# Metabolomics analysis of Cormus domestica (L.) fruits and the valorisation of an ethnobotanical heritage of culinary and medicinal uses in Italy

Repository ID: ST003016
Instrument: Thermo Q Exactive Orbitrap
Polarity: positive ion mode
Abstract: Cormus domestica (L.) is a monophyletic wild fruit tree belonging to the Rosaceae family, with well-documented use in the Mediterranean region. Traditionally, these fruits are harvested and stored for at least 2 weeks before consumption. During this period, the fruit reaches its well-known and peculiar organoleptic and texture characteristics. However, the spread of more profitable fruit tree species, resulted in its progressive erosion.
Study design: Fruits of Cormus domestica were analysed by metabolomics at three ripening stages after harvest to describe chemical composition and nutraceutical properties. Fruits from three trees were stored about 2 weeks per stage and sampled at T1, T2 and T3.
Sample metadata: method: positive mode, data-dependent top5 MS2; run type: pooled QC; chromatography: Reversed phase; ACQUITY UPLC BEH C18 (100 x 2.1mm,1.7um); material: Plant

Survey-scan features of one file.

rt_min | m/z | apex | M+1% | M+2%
9.38 | 177.1271 | 1.2e6 | - | -
9.38 | 349.1407 | 1.0e6 | - | -
9.38 | 175.1115 | 8.7e5 | - | -
9.39 | 273.1822 | 1.2e6 | - | -
9.39 | 312.2529 | 1.0e6 | - | -
9.39 | 298.2375 | 9.2e5 | - | -
9.39 | 251.2002 | 8.4e5 | - | -
9.39 | 193.1224 | 7.5e5 | - | -
9.39 | 363.2503 | 6.6e5 | - | -
9.41 | 255.2427 | 1.6e6 | - | -
9.41 | 217.1042 | 9.7e5 | - | -
9.42 | 251.1628 | 1.2e6 | - | -
9.45 | 579.2923 | 6.4e6 | - | -
9.45 | 511.3390 | 4.7e6 | 31 | -
9.45 | 324.2165 | 3.8e6 | - | -
9.45 | 317.1147 | 3.8e6 | - | -
9.45 | 338.2321 | 2.9e6 | - | -
9.45 | 333.2032 | 1.9e6 | - | -
9.45 | 369.1281 | 1.4e6 | - | -
9.45 | 223.0961 | 1.0e6 | - | -
9.45 | 453.3358 | 8.9e5 | - | -
9.45 | 135.0802 | 8.1e5 | - | -
9.45 | 191.1428 | 7.0e5 | - | -
9.46 | 286.2738 | 1.2e6 | - | -
9.46 | 278.2477 | 9.4e5 | - | -
9.47 | 349.2710 | 4.8e6 | 21 | -
9.47 | 291.1931 | 1.4e6 | - | -
9.47 | 211.1090 | 9.4e5 | - | -
9.47 | 309.2785 | 9.3e5 | - | -
9.47 | 281.2086 | 6.6e5 | - | -
9.49 | 280.2609 | 4.8e6 | - | -
9.49 | 318.2400 | 3.8e6 | 17 | -
9.49 | 313.1430 | 2.4e6 | 21 | -
9.49 | 141.9584 | 2.2e6 | - | -
9.49 | 326.2453 | 1.7e6 | - | -
9.49 | 98.9840 | 1.5e6 | - | -
9.50 | 295.1667 | 1.6e6 | - | -
9.50 | 296.2582 | 1.4e6 | - | -
9.50 | 271.2200 | 1.2e6 | - | -
9.50 | 487.3410 | 7.1e5 | - | -
9.50 | 509.3235 | 5.5e5 | - | -
9.51 | 259.1902 | 3.6e6 | - | -
9.51 | 403.2811 | 9.8e5 | - | -
9.51 | 329.3157 | 6.7e5 | - | -
9.53 | 317.1146 | 6.9e6 | 17 | -
9.53 | 324.2164 | 6.1e6 | 18 | -
9.53 | 338.2662 | 5.0e6 | 20 | -
9.53 | 338.2321 | 4.6e6 | 20 | -
9.53 | 363.1110 | 3.3e6 | - | -
9.53 | 369.1281 | 2.7e6 | - | -
9.53 | 310.2350 | 2.0e6 | - | -
9.53 | 310.2007 | 1.8e6 | - | -
9.53 | 387.0775 | 1.5e6 | - | -
9.53 | 121.0282 | 1.4e6 | - | -
9.53 | 288.2532 | 1.4e6 | - | -
9.53 | 265.1771 | 1.3e6 | - | -
9.53 | 323.2192 | 1.1e6 | - | -
9.53 | 481.2040 | 5.6e5 | - | -
9.54 | 251.2003 | 7.1e6 | - | -
9.54 | 377.2659 | 2.8e6 | 21 | -
9.54 | 347.2551 | 1.6e6 | - | -
9.54 | 191.1792 | 1.5e6 | - | -
9.54 | 391.2448 | 9.2e5 | - | -
9.54 | 355.2839 | 6.6e5 | - | -
9.55 | 339.2503 | 8.1e5 | - | -
9.57 | 493.3284 | 1.4e6 | - | -
9.57 | 162.9915 | 1.3e6 | - | -
9.57 | 374.3260 | 1.0e6 | - | -
9.58 | 293.2447 | 1.4e6 | - | -
9.58 | 315.1935 | 1.2e6 | - | -
9.58 | 337.2725 | 5.6e5 | - | -
9.59 | 258.2789 | 4.5e6 | - | -
9.59 | 361.2215 | 4.4e6 | - | -
9.59 | 359.2549 | 1.0e6 | - | -
9.59 | 366.2919 | 8.4e5 | - | -
9.61 | 348.3256 | 4.9e6 | 21 | -
9.61 | 293.1720 | 3.8e6 | - | -
9.61 | 317.2084 | 3.3e6 | 24 | -
9.61 | 277.2158 | 3.2e6 | 18 | -
9.61 | 91.0543 | 2.9e6 | - | -
9.61 | 333.2032 | 2.2e6 | - | -
9.61 | 495.3443 | 1.5e6 | 36 | -
9.61 | 91.0525 | 1.5e6 | - | -
9.61 | 240.2680 | 8.1e5 | - | -
9.61 | 267.1930 | 6.7e5 | - | -
9.62 | 222.1825 | 4.9e6 | - | -
9.62 | 295.1875 | 2.4e6 | - | -
9.62 | 291.1929 | 1.5e6 | - | -
9.63 | 285.2421 | 3.8e6 | 19 | -
9.63 | 271.2264 | 2.0e6 | - | -
9.63 | 393.2605 | 1.4e6 | 19 | -
9.66 | 423.3079 | 6.6e5 | - | -
9.67 | 473.3620 | 1.8e6 | - | -
9.67 | 173.0781 | 1.3e6 | - | -
9.67 | 287.1979 | 1.3e6 | - | -
9.67 | 455.3515 | 1.2e6 | - | -
9.67 | 275.1979 | 7.1e5 | - | -
9.67 | 191.1792 | 6.0e5 | - | -
9.67 | 265.2147 | 5.6e5 | - | -
9.69 | 365.2658 | 3.6e6 | 25 | -
9.69 | 318.2400 | 2.8e6 | 17 | -
9.69 | 493.3283 | 1.1e6 | - | -
9.70 | 311.2189 | 2.3e6 | - | -
9.70 | 279.1928 | 2.2e6 | - | -
9.70 | 303.1692 | 1.7e6 | - | -
9.70 | 235.1666 | 1.3e6 | - | -
9.70 | 257.2108 | 1.1e6 | - | -
9.73 | 313.2734 | 2.3e6 | - | -
9.73 | 265.1771 | 1.7e6 | - | -
9.73 | 467.3490 | 1.7e6 | - | -
9.73 | 185.1144 | 1.4e6 | - | -
9.73 | 299.2578 | 1.2e6 | - | -
9.73 | 281.2472 | 1.1e6 | - | -
9.73 | 379.2814 | 1.1e6 | - | -
9.73 | 305.2448 | 9.4e5 | - | -
9.73 | 347.2188 | 7.7e5 | - | -
9.73 | 425.2869 | 6.0e5 | - | -
9.74 | 320.2557 | 5.3e6 | 21 | -
9.74 | 171.0987 | 8.8e5 | - | -
9.75 | 310.2373 | 3.7e6 | - | -
9.75 | 349.2344 | 2.6e6 | 20 | -
9.75 | 255.2315 | 2.0e6 | - | -
9.75 | 411.0932 | 1.9e6 | 33 | -
9.75 | 280.2632 | 1.9e6 | - | -
9.75 | 311.1615 | 1.4e6 | - | -
9.75 | 345.2032 | 1.4e6 | - | -
9.77 | 361.2708 | 4.5e6 | 25 | -
9.77 | 290.2323 | 4.3e6 | - | -
9.77 | 305.1308 | 3.2e6 | - | -
9.77 | 339.2890 | 2.9e6 | - | -
9.77 | 342.2999 | 2.8e6 | 20 | -
9.77 | 231.1588 | 2.5e6 | - | -
9.77 | 291.1928 | 2.4e6 | - | -
9.77 | 104.1068 | 1.3e6 | - | -
9.77 | 139.1115 | 1.2e6 | - | -
9.77 | 318.2636 | 1.0e6 | - | -
9.77 | 228.2319 | 9.3e5 | - | -
9.77 | 511.3391 | 9.0e5 | - | -
9.77 | 121.1010 | 8.5e5 | - | -
9.77 | 407.2761 | 6.8e5 | - | -
9.77 | 389.1113 | 6.6e5 | - | -
9.77 | 255.1927 | 6.2e5 | - | -
9.78 | 283.1489 | 4.1e6 | - | -
9.78 | 456.2689 | 3.2e6 | - | -
9.78 | 339.1904 | 2.6e6 | - | -
9.78 | 434.2558 | 2.4e6 | - | -
9.78 | 179.1428 | 2.2e6 | - | -
9.78 | 247.2265 | 1.7e6 | - | -
9.78 | 309.2420 | 1.6e6 | - | -
9.78 | 412.2427 | 1.2e6 | - | -
9.78 | 107.0701 | 1.2e6 | - | -
9.78 | 435.2714 | 6.8e5 | - | -
9.79 | 478.2820 | 3.3e6 | 61 | -
9.79 | 500.2951 | 3.0e6 | - | -
9.79 | 497.8173 | 2.7e6 | - | -
9.79 | 522.3083 | 2.5e6 | - | -
9.79 | 475.8044 | 2.4e6 | - | -
9.79 | 544.3213 | 2.4e6 | - | -
9.81 | 111.1167 | 5.3e6 | - | -
9.81 | 304.2480 | 4.1e6 | - | -
9.81 | 287.2215 | 2.5e6 | - | -
9.81 | 588.3474 | 1.7e6 | - | -
9.81 | 371.2400 | 8.5e5 | - | -
9.81 | 173.0416 | 6.1e5 | - | -
9.82 | 313.2346 | 3.6e6 | 14 | -
9.82 | 141.9584 | 1.9e6 | - | -
9.82 | 300.2895 | 1.2e6 | - | -
9.82 | 439.3390 | 1.1e6 | - | -
9.82 | 307.2605 | 9.1e5 | - | -
9.83 | 493.3283 | 6.4e6 | 27 | -
9.83 | 471.3463 | 1.8e6 | - | -
9.83 | 393.2607 | 1.8e6 | - | -
9.83 | 143.0701 | 7.9e5 | - | -
9.83 | 453.3356 | 7.5e5 | - | -
9.83 | 463.3388 | 6.8e5 | - | -
9.85 | 341.2060 | 4.4e6 | - | -
9.85 | 330.3362 | 3.9e6 | - | -
9.85 | 311.1260 | 3.3e6 | - | -
9.85 | 357.2607 | 3.1e6 | - | -
9.85 | 315.1563 | 2.1e6 | - | -
9.85 | 335.2188 | 1.8e6 | - | -
9.85 | 381.1944 | 1.1e6 | - | -
9.85 | 263.1978 | 8.8e5 | - | -
9.86 | 320.2555 | 3.1e6 | - | -
9.86 | 525.3545 | 2.7e6 | - | -
9.86 | 401.2869 | 2.0e6 | - | -
9.86 | 297.2036 | 1.4e6 | - | -
9.86 | 331.1875 | 1.1e6 | - | -
9.86 | 103.1309 | 5.5e5 | - | -
9.87 | 312.2530 | 3.6e6 | - | -
9.87 | 395.2765 | 2.1e6 | 21 | -
9.87 | 183.1015 | 1.9e6 | - | -
9.87 | 375.2138 | 1.7e6 | - | -
9.87 | 113.0959 | 9.1e5 | - | -
9.87 | 481.3648 | 8.8e5 | - | -
9.87 | 445.3132 | 8.2e5 | - | -
9.87 | 333.1821 | 7.8e5 | - | -
9.87 | 365.3025 | 7.6e5 | - | -
9.87 | 283.2249 | 7.3e5 | - | -
9.87 | 134.9584 | 5.6e5 | - | -
9.89 | 551.3184 | 5.3e6 | 30 | -
9.89 | 419.2401 | 3.2e6 | 28 | -
9.89 | 329.1593 | 2.1e6 | - | -
9.89 | 226.1587 | 1.2e6 | - | -
9.90 | 639.3707 | 6.4e6 | 34 | -
9.90 | 595.3444 | 5.5e6 | 40 | -
9.90 | 463.2662 | 5.5e6 | 27 | -
9.90 | 507.2924 | 5.5e6 | 29 | -
9.90 | 302.3051 | 3.3e6 | - | -
9.90 | 634.4157 | 1.8e6 | 40 | -
9.90 | 590.3892 | 1.6e6 | 38 | -
9.90 | 502.3369 | 1.4e6 | - | -
9.90 | 323.1978 | 8.3e5 | - | -
9.90 | 324.2871 | 8.3e5 | - | -
9.90 | 301.2152 | 6.3e5 | - | -
9.90 | 267.0385 | 6.1e5 | - | -
9.91 | 683.3970 | 5.0e6 | 41 | -
9.91 | 727.4231 | 4.5e6 | 41 | -
9.91 | 121.0646 | 2.6e6 | - | -
9.91 | 678.4414 | 1.7e6 | 42 | -
9.91 | 546.3633 | 1.6e6 | 38 | -
9.91 | 339.2524 | 1.3e6 | - | -
9.91 | 165.0909 | 1.1e6 | - | -
9.91 | 435.3075 | 8.1e5 | - | -
9.91 | 327.2515 | 5.7e5 | - | -
9.92 | 371.3264 | 4.4e6 | - | -
9.92 | 353.2659 | 4.0e6 | - | -
9.92 | 393.3084 | 3.3e6 | - | -
9.92 | 397.2192 | 3.0e6 | 46 | -
9.92 | 441.2455 | 2.9e6 | - | -
9.92 | 771.4491 | 2.6e6 | 39 | -
9.92 | 351.2502 | 2.5e6 | - | -
9.92 | 335.2552 | 2.1e6 | - | -
9.92 | 291.1930 | 1.9e6 | - | -
9.92 | 141.9583 | 1.9e6 | - | -
9.92 | 722.4675 | 1.4e6 | - | -
9.92 | 815.4757 | 1.2e6 | - | -
9.92 | 313.2733 | 9.6e5 | - | -
9.92 | 104.1068 | 6.6e5 | - | -
9.92 | 461.3234 | 5.6e5 | - | -
9.92 | 357.1467 | 5.5e5 | - | -
9.94 | 205.0050 | 5.5e5 | - | -
9.95 | 553.3132 | 6.2e6 | - | -
9.95 | 560.4146 | 2.5e6 | - | -
9.95 | 322.2714 | 1.8e6 | - | -
9.96 | 597.3393 | 6.9e6 | 28 | -
9.96 | 641.3650 | 6.1e6 | 29 | -
9.96 | 79.0752 | 2.8e6 | - | -
9.96 | 344.3156 | 2.7e6 | - | -
9.96 | 562.3935 | 2.3e6 | - | -
9.96 | 91.4605 | 1.8e6 | - | -
9.97 | 365.2080 | 6.3e6 | - | -
9.97 | 685.3918 | 4.4e6 | - | -
9.97 | 74.3787 | 4.3e6 | - | -
9.97 | 107.0490 | 3.9e6 | - | -
9.97 | 402.3572 | 3.9e6 | - | -
9.97 | 729.4181 | 3.7e6 | 36 | -
9.97 | 74.3774 | 3.1e6 | - | -
9.97 | 324.2530 | 3.1e6 | - | -
9.97 | 195.1014 | 2.6e6 | - | -
9.97 | 73.8281 | 2.3e6 | - | -
9.97 | 73.8269 | 1.7e6 | - | -
9.97 | 648.4667 | 1.2e6 | - | -
9.97 | 251.1639 | 1.2e6 | - | -
9.97 | 351.1805 | 9.8e5 | - | -
9.97 | 270.9101 | 7.3e5 | - | -
9.99 | 445.2780 | 5.5e6 | - | -
9.99 | 387.2210 | 4.9e6 | 51 | -
9.99 | 423.2650 | 4.4e6 | - | -
9.99 | 409.2342 | 3.7e6 | - | -
9.99 | 79.2705 | 2.8e6 | - | -
9.99 | 79.2691 | 2.4e6 | - | -
9.99 | 773.4439 | 2.2e6 | - | -
9.99 | 84.1624 | 1.6e6 | - | -
9.99 | 84.1608 | 1.5e6 | - | -
9.99 | 141.9583 | 1.5e6 | - | -
9.99 | 78.7199 | 1.3e6 | - | -
9.99 | 421.2157 | 1.1e6 | - | -
9.99 | 78.7186 | 1.1e6 | - | -
10.00 | 889.5485 | 6.1e6 | 53 | -
10.00 | 451.3135 | 5.8e6 | 48 | -
10.00 | 429.3004 | 5.3e6 | 47 | -
10.00 | 522.3083 | 5.1e6 | 65 | -
10.00 | 467.2912 | 4.4e6 | - | -
10.00 | 519.8305 | 4.3e6 | - | -
10.00 | 884.5930 | 4.0e6 | - | -
10.00 | 407.2874 | 3.1e6 | 53 | -
10.00 | 489.3039 | 2.4e6 | - | -
10.00 | 468.2496 | 1.9e6 | - | -
10.00 | 424.2233 | 1.9e6 | - | -
10.00 | 293.2085 | 1.9e6 | - | -
10.00 | 928.6195 | 1.9e6 | - | -
10.00 | 464.8133 | 1.9e6 | - | -
10.00 | 446.2364 | 1.8e6 | - | -
10.00 | 933.5744 | 1.8e6 | - | -
10.00 | 490.2627 | 1.2e6 | - | -
10.00 | 421.2903 | 7.2e5 | - | -
10.00 | 566.3346 | 6.6e5 | - | -
10.01 | 320.2557 | 5.6e6 | - | -
10.01 | 473.3265 | 4.4e6 | - | -
10.01 | 280.2632 | 1.6e6 | - | -
10.01 | 373.1617 | 1.4e6 | - | -
10.01 | 298.2739 | 1.2e6 | - | -
10.01 | 467.3492 | 1.1e6 | - | -
10.01 | 455.3512 | 1.1e6 | - | -
10.01 | 291.2293 | 5.8e5 | - | -
10.02 | 249.1823 | 1.8e6 | - | -
10.02 | 439.3178 | 1.0e6 | - | -
10.02 | 209.1143 | 6.6e5 | - | -
10.04 | 319.2241 | 3.0e6 | 19 | -
10.04 | 283.2241 | 1.9e6 | - | -
10.04 | 149.0230 | 1.6e6 | - | -
10.05 | 228.2319 | 2.8e6 | - | -
10.05 | 250.2138 | 2.0e6 | - | -
10.05 | 331.2603 | 1.2e6 | - | -
10.05 | 337.2346 | 1.1e6 | - | -
10.06 | 274.2139 | 2.0e6 | 16 | -
10.06 | 252.2318 | 1.1e6 | - | -
10.06 | 499.3751 | 6.9e5 | - | -
10.08 | 391.3177 | 3.7e6 | 25 | -
10.08 | 351.3252 | 5.8e5 | - | -
10.09 | 353.2658 | 3.3e6 | - | -
10.09 | 307.2604 | 2.1e6 | - | -
10.09 | 262.2139 | 2.1e6 | - | -
10.09 | 240.2318 | 2.0e6 | - | -
10.09 | 307.2240 | 1.9e6 | - | -
10.09 | 104.1068 | 1.7e6 | - | -
10.09 | 493.3282 | 1.1e6 | - | -
10.09 | 311.2189 | 9.0e5 | - | -
10.09 | 469.3650 | 7.5e5 | - | -
10.09 | 445.3279 | 6.5e5 | - | -
10.11 | 483.3803 | 5.7e6 | 31 | -
10.11 | 269.2086 | 8.3e5 | - | -
10.12 | 321.2397 | 6.0e6 | 19 | -
10.12 | 311.2941 | 4.6e6 | 21 | -
10.12 | 419.3127 | 2.4e6 | 27 | -
10.12 | 313.2734 | 2.0e6 | - | -
10.13 | 293.2085 | 1.7e6 | - | -
10.13 | 149.0230 | 1.7e6 | - | -
10.13 | 299.2578 | 1.4e6 | - | -
10.13 | 355.1522 | 1.0e6 | - | -
10.13 | 349.2345 | 8.7e5 | - | -
10.13 | 465.3546 | 7.3e5 | - | -
10.13 | 253.2137 | 7.0e5 | - | -
10.13 | 298.2138 | 6.1e5 | - | -
10.15 | 675.4701 | 3.3e6 | - | -
10.15 | 401.3022 | 8.8e5 | - | -
10.16 | 391.2450 | 2.0e6 | - | -
10.16 | 305.2105 | 1.3e6 | - | -
10.16 | 389.3020 | 1.1e6 | - | -
10.17 | 312.3621 | 4.7e6 | - | -
10.17 | 331.2240 | 4.2e6 | 23 | -
10.17 | 437.3407 | 2.6e6 | 34 | -
10.17 | 485.1119 | 2.3e6 | - | -
10.17 | 309.2410 | 1.9e6 | - | -
10.17 | 335.2915 | 1.6e6 | - | -
10.17 | 409.3458 | 1.4e6 | 37 | -
10.17 | 140.0680 | 1.4e6 | - | -
10.17 | 309.2761 | 1.3e6 | - | -
10.17 | 517.3257 | 6.8e5 | - | -
10.19 | 455.3514 | 4.2e6 | 38 | -
10.19 | 162.9915 | 1.2e6 | - | -
10.19 | 241.0679 | 8.6e5 | - | -
10.19 | 327.2506 | 7.6e5 | - | -
10.19 | 379.2450 | 7.2e5 | - | -
10.20 | 323.2553 | 6.1e6 | 19 | -
10.20 | 477.3334 | 4.6e6 | - | -
10.20 | 283.2629 | 2.6e6 | - | -
10.20 | 141.9583 | 1.6e6 | - | -
10.20 | 235.2052 | 9.9e5 | - | -
10.20 | 345.2382 | 6.8e5 | - | -
10.20 | 363.2503 | 6.1e5 | - | -
10.20 | 349.1809 | 6.0e5 | - | -
10.21 | 312.1843 | 3.3e6 | - | -
10.21 | 293.2465 | 1.3e6 | - | -
10.21 | 421.3285 | 8.4e5 | - | -
10.21 | 483.3803 | 8.4e5 | - | -
10.23 | 371.1622 | 2.1e6 | 23 | -
10.23 | 589.3406 | 1.4e6 | - | -
10.23 | 395.3129 | 1.1e6 | - | -
10.23 | 325.2346 | 1.1e6 | - | -
10.23 | 205.1583 | 9.7e5 | - | -
10.23 | 429.2609 | 7.7e5 | - | -
10.23 | 425.1088 | 7.0e5 | - | -
10.23 | 463.3025 | 6.8e5 | - | -
10.23 | 419.2762 | 6.8e5 | - | -
10.23 | 357.1465 | 5.9e5 | - | -
10.23 | 427.3564 | 5.5e5 | - | -
10.23 | 172.1330 | 5.5e5 | - | -
10.24 | 407.3128 | 2.9e6 | 30 | -
10.24 | 507.3286 | 7.0e5 | - | -
10.24 | 595.3809 | 6.1e5 | - | -
10.24 | 551.3547 | 6.0e5 | - | -
10.25 | 316.2034 | 3.1e6 | 23 | -
10.25 | 104.1068 | 2.8e6 | - | -
10.25 | 261.2211 | 2.3e6 | - | -
10.25 | 337.2345 | 1.9e6 | - | -
10.25 | 240.2318 | 1.7e6 | - | -
10.25 | 262.2139 | 1.6e6 | - | -
10.25 | 362.1998 | 1.5e6 | - | -
